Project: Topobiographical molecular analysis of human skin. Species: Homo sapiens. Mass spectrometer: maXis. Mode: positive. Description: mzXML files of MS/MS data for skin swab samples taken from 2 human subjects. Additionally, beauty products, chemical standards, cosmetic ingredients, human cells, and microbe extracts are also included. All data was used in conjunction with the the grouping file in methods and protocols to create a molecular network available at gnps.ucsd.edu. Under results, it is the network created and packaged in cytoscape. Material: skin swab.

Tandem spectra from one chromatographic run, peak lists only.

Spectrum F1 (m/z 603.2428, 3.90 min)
# MZ	height
365.1346	100
366.1365	32
387.1400	18
261.1076	14
367.1396	11
371.1500	10
245.1080	9
259.1455	8
126.0473	8
177.0900	8
264.1075	8
373.0715	8
532.8179	8
204.1317	8
365.0773	8
111.0816	7
149.0921	7
263.1003	7

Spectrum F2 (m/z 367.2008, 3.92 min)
# MZ	height
365.1352	100
365.1928	12
331.1890	10
195.1430	8
351.2538	8
147.0840	7
146.0843	7
263.0294	7
305.1708	6
316.2093	6
351.2150	6
130.1538	6
197.1227	6
243.0946	6
267.2769	6
324.2212	6
118.0381	6
130.0745	6

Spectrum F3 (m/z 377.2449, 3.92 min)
# MZ	height
359.2411	100
217.1410	34
125.0959	32
360.2425	31
97.0631	20
341.2317	15
199.1362	14
375.2022	12
157.0887	11
311.1317	11
143.1045	10
331.7138	10
258.1024	10
291.1308	10
308.2138	10
321.1070	10
127.1098	9
138.0644	9

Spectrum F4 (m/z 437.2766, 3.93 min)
# MZ	height
435.2347	100
286.1890	98
379.2111	76
209.1502	62
181.0857	58
223.1199	58
110.0727	56
123.0806	56
167.0729	56
208.1135	56
233.1462	56
356.0995	56
137.0590	53
236.1338	53
269.1980	51
422.3478	51
262.1176	49
279.0299	49

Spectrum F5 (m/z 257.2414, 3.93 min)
# MZ	height
163.0749	100
105.0326	25
164.0770	16
106.0352	5
257.2448	5
239.1226	4
117.0890	3
181.0857	3

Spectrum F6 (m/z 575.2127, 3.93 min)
# MZ	height
337.1036	100
261.1086	70
338.1078	24
262.1154	10
365.1320	8
504.3422	8
167.0652	7
507.3068	7
339.1104	7
220.1453	6
303.1873	6
114.1013	6
207.0708	6
220.1158	6
403.7138	6
117.0530	5
207.1366	5
243.0796	5

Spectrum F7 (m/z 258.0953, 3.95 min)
# MZ	height
163.0748	100
239.1268	38
105.0336	29
164.0784	19
240.1301	10
106.0360	5

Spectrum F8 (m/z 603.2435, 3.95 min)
# MZ	height
365.1352	100
366.1365	30
261.1075	29
91.0537	11
367.1334	8
262.1080	8
92.0639	7
363.1801	7
367.2030	7
291.9082	7
492.9238	7
283.0964	6
325.1849	6
125.0552	6
342.2024	6
356.2047	6
215.0191	6
395.2341	6

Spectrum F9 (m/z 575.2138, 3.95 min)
# MZ	height
337.1021	100
261.1088	30
338.1027	14
262.1129	9
276.0754	6
358.0792	5
411.2526	5
335.1836	5
340.0635	5
377.1841	5
363.8210	5
415.2198	5
337.1623	4
349.2075	4
381.1794	4
421.2480	4
247.0729	4
521.3429	4

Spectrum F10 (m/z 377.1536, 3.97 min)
# MZ	height
258.0997	100
295.0837	17
160.9886	11
259.1063	8
105.0308	8
106.0356	7
249.1039	7
221.1317	6
375.2076	6
359.2639	5
209.1158	5
282.1571	5
339.1895	5
277.0794	4
215.0206	4
270.0861	4
198.0170	4
109.0966	4

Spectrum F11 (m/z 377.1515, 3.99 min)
# MZ	height
258.0999	100
105.0348	26
249.1053	17
259.0999	16
115.0079	15
361.2368	12
215.0208	11
207.0555	9
238.0840	9
260.1020	8
375.2119	8
209.0813	8
295.0825	8
324.2213	7
141.0870	7
147.0840	7
177.0896	7
182.0556	7

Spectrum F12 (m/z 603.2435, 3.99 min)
# MZ	height
365.1339	100
366.1370	27
261.1098	16
367.2005	8
210.0830	7
262.1129	7
213.1080	7
219.0259	6
303.1805	6
365.2046	6
515.3073	6
372.2042	5
377.1648	5
185.0482	5
281.6865	5
289.1768	5
381.2144	5
232.1274	5

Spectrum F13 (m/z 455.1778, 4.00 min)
# MZ	height
453.2104	100
323.0844	42
453.2789	40
261.1121	34
189.0671	32
347.2413	32
154.0906	31
452.2692	31
173.0595	30
277.1425	30
135.0762	28
161.0532	28
249.1484	28
109.0635	27
223.1350	27
439.7209	27
134.1052	26
177.0896	26

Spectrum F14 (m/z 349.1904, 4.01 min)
# MZ	height
221.1555	100
251.1052	100
125.0938	93
218.1236	89
246.0959	89
293.2049	89
109.0635	86
269.1754	86
149.0606	82
315.0545	82
133.1032	79
210.1176	79
225.0785	79
261.1787	79
319.0704	79
114.0972	75
158.0797	75
215.0630	75

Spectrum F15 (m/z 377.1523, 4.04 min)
# MZ	height
258.1008	100
215.0225	11
259.1064	10
295.0826	8
313.0975	8
179.0005	7
197.0782	6
197.0146	4
160.9904	3
211.1275	3

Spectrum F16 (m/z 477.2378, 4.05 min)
# MZ	height
163.0745	100
239.1266	70
105.0333	35
117.0896	18
164.0786	14
240.1298	10

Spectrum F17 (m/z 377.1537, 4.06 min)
# MZ	height
258.1008	100
259.1032	13
105.0326	10
313.0958	7
295.0819	7
215.0219	6
197.0098	6
197.0809	4
179.0017	4
160.9871	4
277.0792	3

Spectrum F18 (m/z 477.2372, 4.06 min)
# MZ	height
163.0748	100
239.1266	66
105.0325	43
117.0908	17
164.0772	12
240.1310	7
123.0416	6
106.0359	5
227.1284	4

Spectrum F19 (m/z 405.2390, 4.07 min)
# MZ	height
387.2360	100
245.1370	100
217.1427	72
227.1277	33
369.2280	30
218.1458	28
388.2401	19
228.1334	17
171.1016	16
367.2450	14
370.2282	12
269.1354	11
189.1100	11
246.1385	10
165.0898	10
190.1128	10
187.1093	8
249.1492	8

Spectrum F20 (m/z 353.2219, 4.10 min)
# MZ	height
351.2142	100
299.1955	51
175.0714	34
318.2422	34
255.1731	33
183.1002	32
243.1697	32
250.1546	32
312.3220	32
216.1519	30
253.0845	30
261.2141	30
316.2273	30
335.2140	30
149.0631	29
245.0459	29
303.1668	29
333.1387	29

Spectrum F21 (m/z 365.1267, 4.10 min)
# MZ	height
363.2024	100
165.0839	71
121.0982	62
127.0740	60
167.0911	60
211.1304	60
243.0984	60
303.1853	60
111.0805	57
347.1525	57
155.0843	55
177.0500	55
201.1207	55
309.1817	55
314.1870	55
197.0503	52
273.1894	52
267.2706	50

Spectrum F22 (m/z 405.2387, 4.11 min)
# MZ	height
387.2371	100
245.1381	30
369.2258	24
388.2417	20
217.1414	18
227.1279	16
171.1016	9
189.1119	8
125.0947	6
370.2275	5
246.1370	5
389.2445	4
107.0826	4
218.1427	3

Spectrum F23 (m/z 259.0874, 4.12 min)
# MZ	height
257.2424	100
163.0732	95
164.0783	83
153.0731	80
243.0970	68
257.1670	63
157.0515	61
227.1564	61
107.0506	59
173.1590	59
137.1313	54
183.1384	54
240.1286	54
106.0368	51
145.0154	51
149.0583	51
150.0284	51
241.1927	49

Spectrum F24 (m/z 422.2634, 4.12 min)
# MZ	height
387.2381	100
388.2390	27
369.2266	20
217.1434	17
245.1386	15
370.2325	9
227.1245	9
171.0982	8
97.0992	7
405.2443	7
228.1334	7
311.2198	7
419.7415	6
372.2812	6
376.1079	6
389.2348	6
331.1930	5
137.0615	5

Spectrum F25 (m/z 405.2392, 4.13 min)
# MZ	height
387.2357	100
245.1367	42
369.2243	32
227.1284	28
217.1401	22
388.2373	11
189.1115	10
229.1437	9
370.2272	8
246.1450	8
171.1004	8
125.0943	8
199.1332	7
123.0432	7
403.2184	6
191.1176	6
121.0970	6
296.1939	6

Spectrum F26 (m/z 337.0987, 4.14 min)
# MZ	height
335.1823	100
95.0852	37
145.0992	37
175.1506	37
138.0525	36
208.0937	36
153.0927	34
247.1700	34
107.0834	33
258.1576	33
301.1743	33
318.2244	33
105.0339	31
137.0545	31
181.1287	31
239.0023	31
274.1004	31
301.2141	31

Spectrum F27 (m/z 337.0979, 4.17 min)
# MZ	height
335.2198	100
145.1086	39
185.1076	37
151.0894	36
317.0761	36
334.1662	36
175.0713	34
314.1692	34
147.1153	33
156.9991	33
193.1181	33
267.1501	33
296.7003	33
167.1090	31
287.1585	31
301.2173	31
308.9054	31
248.1398	30

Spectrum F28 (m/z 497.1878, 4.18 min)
# MZ	height
261.1082	100
259.0937	30
262.1088	12
463.3028	9
199.9746	7
263.1146	7
301.2001	7
378.1693	7
239.1651	7
282.1772	7
340.0689	7
341.2505	7
127.0739	6
146.0730	6
183.0710	6
211.1303	6
275.0853	6
310.1051	6

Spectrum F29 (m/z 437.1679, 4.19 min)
# MZ	height
377.1577	100
435.2710	70
435.2346	57
435.2005	27
317.1367	25
378.1588	21
167.0664	19
201.1116	19
235.1360	18
287.1283	17
123.0806	17
291.1140	16
241.1431	15
180.0766	14
150.0696	13
236.1367	13
319.1826	13
434.2182	13

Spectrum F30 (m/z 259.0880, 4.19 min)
# MZ	height
257.2487	100
109.1041	72
164.0767	71
133.0974	67
103.0743	64
135.1155	52
185.1618	46
117.0918	44
149.0946	41
123.0784	39
101.0641	38
163.1479	38
257.0725	38
141.0837	36
166.0774	36
167.1450	36
151.1114	34
125.1316	33

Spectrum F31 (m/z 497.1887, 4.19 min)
# MZ	height
261.1084	100
259.0938	43
117.0703	13
125.0938	12
97.0651	11
260.0892	11
495.2921	10
275.2056	8
495.2529	8
127.0717	8
141.0894	8
425.3073	7
487.0969	7
123.0762	7
279.1562	7
279.2027	7
495.3547	7
147.1129	7

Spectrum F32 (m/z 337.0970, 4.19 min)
# MZ	height
335.2124	100
227.1173	71
139.0822	67
107.0793	62
207.1367	62
256.1012	62
298.0855	62
133.0160	57
171.1346	55
318.1718	55
135.1201	52
147.0792	52
239.1036	52
281.0262	52
281.1095	52
285.1541	52
247.0761	50
149.1310	48

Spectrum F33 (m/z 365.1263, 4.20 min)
# MZ	height
167.0685	100
363.2141	68
331.1891	62
151.0308	60
250.0948	60
277.0939	60
197.0586	58
125.1360	55
149.0582	55
302.1774	55
109.0634	52
113.0589	52
129.0697	52
243.0948	52
248.1022	52
273.1892	52
349.2038	52
121.0641	50

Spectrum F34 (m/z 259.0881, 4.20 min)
# MZ	height
259.0918	100
257.2493	19
163.0727	7
209.1504	6
164.0797	6
117.0897	6
169.0189	5
141.0894	5
188.1797	4
227.1649	4
188.7802	4
243.1195	4
167.1424	4
105.0298	4
131.1051	4
174.0496	4
124.1240	4
132.0479	4

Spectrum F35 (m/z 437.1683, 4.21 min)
# MZ	height
377.1555	100
378.1564	54
435.2714	42
435.2456	37
236.1370	36
317.1314	29
107.0855	27
235.1361	27
226.0811	26
299.1489	26
105.0657	25
229.1233	22
116.0593	21
140.1158	19
249.1556	19
163.0794	18
328.8668	18
228.0862	18

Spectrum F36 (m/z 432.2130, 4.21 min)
# MZ	height
245.1378	100
415.2312	61
227.1261	44
235.1310	37
295.1545	26
397.2193	16
246.1404	12
228.1298	11
125.0982	11
416.2343	11
108.0877	10
181.0473	8
171.1010	8
175.1126	8
331.6561	6
155.1052	6
359.2696	6
395.3738	6

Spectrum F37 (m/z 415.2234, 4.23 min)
# MZ	height
261.1096	100
171.1012	77
227.1255	61
125.0968	42
260.0938	26
189.1113	25
363.2524	23
377.2384	21
241.1586	19
413.3695	19
233.1159	19
263.1133	19
387.1377	17
153.0533	17
371.0888	17
227.1922	16
305.1361	16
380.2159	16

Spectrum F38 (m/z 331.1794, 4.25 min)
# MZ	height
149.0588	100
177.0874	29
105.0326	24
150.0622	14
107.0464	7
200.1518	6
164.1180	6
163.0678	6
175.0898	5
175.1161	5
241.1401	5
295.1936	5
136.1227	5
165.1231	5
196.0997	5
271.1949	5
279.1899	5
294.2091	5

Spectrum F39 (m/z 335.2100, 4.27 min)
# MZ	height
149.0610	100
150.0627	92
333.1966	88
333.1655	78
151.0626	56
221.0846	52
109.1030	50
269.0385	50
276.1582	50
169.0991	48
227.1474	48
259.1777	48
120.0796	46
165.1232	46
219.0790	46
105.0344	44
133.0872	44
257.1524	44

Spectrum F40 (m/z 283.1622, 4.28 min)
# MZ	height
107.0483	100
189.1257	30
133.0638	19
108.0527	8
190.1311	7
147.0783	5
247.2434	3

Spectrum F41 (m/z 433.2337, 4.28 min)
# MZ	height
227.1273	100
415.2320	91
245.1373	50
416.2354	36
397.2233	35
228.1292	13
246.1410	9
398.2231	7
125.0959	7
107.0836	7
171.1011	5
189.1135	5
417.2346	5
229.1331	3

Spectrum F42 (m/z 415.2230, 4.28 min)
# MZ	height
227.1274	100
397.2211	37
189.1100	30
171.1029	21
413.2898	19
362.2416	14
361.2315	13
107.0866	12
190.1156	12
245.1455	12
228.1244	12
398.2241	12
229.1414	11
133.0987	11
261.1051	11
175.0793	10
145.0647	9
133.0646	9

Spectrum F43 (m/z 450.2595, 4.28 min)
# MZ	height
415.2324	100
227.1270	66
245.1373	50
397.2234	26
416.2357	24
398.2232	13
125.0952	12
417.2369	10
228.1297	7
107.0831	6
171.1043	5
189.1116	4
246.1415	4
97.1014	4
143.1063	3

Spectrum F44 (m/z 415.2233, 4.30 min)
# MZ	height
189.1101	100
227.1244	94
171.1005	83
153.0877	78
397.2182	69
191.0708	68
261.1103	63
381.2261	55
279.1762	51
125.0946	49
291.1920	46
133.1032	45
210.1176	45
379.2449	43
177.1161	42
132.0844	40
253.1413	40
284.1914	40

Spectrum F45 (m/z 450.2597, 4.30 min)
# MZ	height
415.2313	100
227.1264	72
416.2372	32
245.1365	21
397.2218	21
398.2245	15
125.0947	12
246.1433	12
417.2435	12
393.2210	9
108.0918	8
228.1279	8
435.2380	8
225.1173	7
383.2435	7
153.0895	7
419.2526	7
136.0809	6

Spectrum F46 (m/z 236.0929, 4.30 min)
# MZ	height
163.0729	100
105.0317	14
234.0803	13
121.0663	12
227.1113	11
219.1819	11
107.0855	10
170.0674	10
173.0778	10
200.1490	10
127.1098	9
160.0857	9
210.0513	9
218.2292	9
154.1227	8
175.0582	8
205.0788	8
95.0852	8

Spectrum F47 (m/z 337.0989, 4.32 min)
# MZ	height
337.1039	100
335.2183	11
211.0928	9
335.1826	7
138.0945	6
236.1583	6
169.1300	6
299.1919	6
119.0829	5
283.1901	5
295.1476	5
273.1169	5
189.1655	5
233.1827	5
257.2479	5
105.0298	5
171.0930	5
293.2108	5

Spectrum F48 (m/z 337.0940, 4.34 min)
# MZ	height
335.2166	100
229.1473	72
301.0933	50
335.1826	48
245.1548	47
144.0974	43
334.2354	43
221.0668	42
226.1416	40
127.1098	38
192.0697	38
199.9944	38
209.1159	38
295.2058	38
106.0715	37
257.2384	37
201.1686	35
213.0965	35

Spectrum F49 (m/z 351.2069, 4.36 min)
# MZ	height
349.1985	100
349.1547	51
202.1031	39
297.2144	39
211.0813	36
319.1614	36
151.0797	34
158.0672	34
308.1338	34
116.0700	33
135.0393	33
163.1059	33
180.1080	33
93.0682	31
127.0740	31
313.2984	31
331.0698	31
165.0914	30

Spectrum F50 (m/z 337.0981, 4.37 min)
# MZ	height
337.1029	100
335.1810	11
335.1520	10
335.2159	9
227.0964	7
121.1013	7
119.0860	6
254.1895	6
107.0896	6
258.1096	6
167.0910	6
219.0966	5
245.0988	5
301.1776	5
319.1827	5
321.2462	5
92.0563	5
231.1380	5

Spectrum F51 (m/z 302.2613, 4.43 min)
# MZ	height
266.2469	100
236.2371	17
267.2500	14
284.2560	13
183.1747	8
225.1479	8
107.0731	7
237.2418	5
93.0547	5
106.0634	4
249.2222	4
268.2544	4
285.2742	4
248.2435	4
292.2109	4
264.2279	4
246.2255	3
258.0970	3

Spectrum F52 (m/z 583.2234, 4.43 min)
# MZ	height
581.3661	100
143.0849	94
580.3424	69
117.0677	61
261.1146	57
125.1027	55
157.0988	55
165.1027	55
237.1280	53
360.2539	53
454.7264	53
171.1087	51
245.1238	51
202.1257	49
141.0541	47
225.0667	47
373.6749	47
433.1957	47

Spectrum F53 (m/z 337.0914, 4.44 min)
# MZ	height
257.2461	100
213.1053	79
91.0576	76
134.0362	76
152.1496	76
189.1301	76
211.1362	73
170.0985	70
153.0706	67
223.1736	67
271.1656	67
295.1307	67
308.2351	67
186.9626	61
259.1617	61
300.1626	61
317.1822	61
149.0631	58

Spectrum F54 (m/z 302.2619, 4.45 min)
# MZ	height
266.2465	100
236.2374	18
267.2494	13
183.1738	12
285.2794	9
249.2216	8
282.1503	8
264.2326	7
223.2040	6
284.2551	6
237.2413	5
225.0891	5
200.1991	5
212.0771	5
121.0992	4
246.2193	4
283.1333	4
120.0774	3

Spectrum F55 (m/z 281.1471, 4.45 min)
# MZ	height
211.0754	100
197.0591	58
225.0892	46
165.0680	24
178.0767	19
198.0622	14
213.0911	13
226.0978	12
183.0775	10
210.0653	10
194.0685	10
128.0617	10
181.0634	9
212.0773	9
239.1067	9
199.0729	8
176.0627	8
195.0816	8

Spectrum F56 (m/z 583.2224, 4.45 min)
# MZ	height
143.0830	100
523.2150	69
580.3538	65
581.3694	59
258.0681	57
146.0923	55
261.1241	55
201.1245	53
117.0682	51
127.0852	51
129.0771	51
251.1020	51
315.1921	51
359.2960	51
109.0676	49
133.0849	49
333.0588	49
367.6767	49

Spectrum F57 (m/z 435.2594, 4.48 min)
# MZ	height
433.2540	100
433.2198	56
399.2323	41
233.1130	30
359.2147	28
398.1330	27
267.1341	26
291.1039	25
133.9786	24
149.0631	24
398.3750	24
118.9472	23
245.1404	23
318.0968	23
177.1346	22
249.1839	22
377.1573	22
98.9843	21

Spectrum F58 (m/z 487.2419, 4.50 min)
# MZ	height
469.2413	100
227.1281	61
470.2463	17
261.1098	17
262.1134	16
299.1424	16
228.1314	16
245.1426	16
246.1397	15
365.1972	15
451.2311	15
189.1222	13
484.2723	13
235.0935	13
197.1146	12
281.1398	11
133.1004	11
300.1514	11

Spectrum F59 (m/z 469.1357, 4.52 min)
# MZ	height
261.1069	100
225.1090	58
467.2628	53
435.2907	51
143.1062	48
149.0581	47
109.1008	43
233.0799	40
431.3807	38
467.2368	38
183.1033	37
286.1285	37
156.0936	36
433.2492	36
435.2379	36
153.1615	33
197.0920	31
290.1547	30

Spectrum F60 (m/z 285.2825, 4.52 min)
# MZ	height
240.2315	100
201.1826	12
168.1489	11
241.2316	10
197.1228	9
153.0975	9
206.0451	9
157.0190	9
248.2431	9
265.1845	9
121.0991	8
129.0200	8
153.1271	8
138.1365	7
237.0911	7
249.1838	7
279.1429	7
123.0475	7
